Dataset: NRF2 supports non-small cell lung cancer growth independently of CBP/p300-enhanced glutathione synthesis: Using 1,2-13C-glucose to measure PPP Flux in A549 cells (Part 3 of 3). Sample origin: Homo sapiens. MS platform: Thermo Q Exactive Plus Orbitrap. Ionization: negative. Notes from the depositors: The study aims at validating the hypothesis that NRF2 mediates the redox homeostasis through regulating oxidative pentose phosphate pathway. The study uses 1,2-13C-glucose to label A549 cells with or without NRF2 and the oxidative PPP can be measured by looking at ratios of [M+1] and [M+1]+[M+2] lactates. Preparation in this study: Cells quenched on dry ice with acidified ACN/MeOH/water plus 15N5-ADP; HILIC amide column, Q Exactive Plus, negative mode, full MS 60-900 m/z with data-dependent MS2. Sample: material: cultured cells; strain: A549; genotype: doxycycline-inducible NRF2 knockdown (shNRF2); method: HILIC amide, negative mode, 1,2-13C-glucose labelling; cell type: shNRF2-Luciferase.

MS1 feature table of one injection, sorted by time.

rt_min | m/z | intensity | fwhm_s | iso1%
6.85 | 96.968 | 3.2e6 | 5 | -
6.85 | 130.086 | 1.5e6 | 25 | -
6.86 | 134.046 | 1.9e6 | 5 | -
6.86 | 114.055 | 9.8e5 | 5 | -
6.87 | 166.983 | 6.2e5 | 56 | -
6.89 | 208.934 | 2.7e6 | 20 | -
6.89 | 210.931 | 1.0e6 | 19 | -
6.89 | 114.055 | 8.9e5 | 1 | -
6.89 | 112.051 | 8.7e5 | 1 | -
6.89 | 286.912 | 4.6e5 | 38 | -
6.89 | 220.971 | 4.2e5 | 14 | -
6.90 | 127.000 | 1.7e6 | 9 | -
6.91 | 61.987 | 5.2e6 | 6 | -
6.91 | 88.039 | 2.4e6 | 2 | -
6.92 | 96.968 | 2.9e6 | 3 | -
6.92 | 114.055 | 9.6e5 | 3 | -
6.92 | 61.017 | 5.2e6 | 2 | -
6.92 | 82.953 | 3.8e6 | 7 | -
6.92 | 89.023 | 1.9e6 | 6 | -
6.92 | 134.046 | 1.9e6 | 3 | -
6.92 | 119.034 | 4.4e5 | 7 | -
6.97 | 88.039 | 2.5e6 | 3 | -
6.97 | 112.051 | 1.0e6 | 4 | -
6.97 | 61.017 | 5.3e6 | 5 | -
6.98 | 127.000 | 1.4e6 | 2 | -
6.98 | 112.050 | 1.1e6 | 1 | -
6.99 | 88.039 | 2.4e6 | 2 | -
6.99 | 84.950 | 1.3e6 | 10 | -
6.99 | 117.928 | 4.5e5 | 30 | -
7.01 | 116.927 | 3.9e6 | 51 | -
7.01 | 84.950 | 1.3e6 | 12 | -
7.01 | 114.055 | 9.8e5 | 6 | -
7.01 | 134.046 | 1.9e6 | 2 | -
7.03 | 61.017 | 5.2e6 | 4 | -
7.03 | 82.953 | 3.4e6 | 2 | -
7.03 | 133.013 | 1.4e6 | 4 | -
7.03 | 112.051 | 9.7e5 | 3 | -
7.04 | 184.010 | 7.7e5 | 26 | -
7.04 | 117.928 | 4.7e5 | 58 | -
7.04 | 119.034 | 4.0e5 | 4 | -
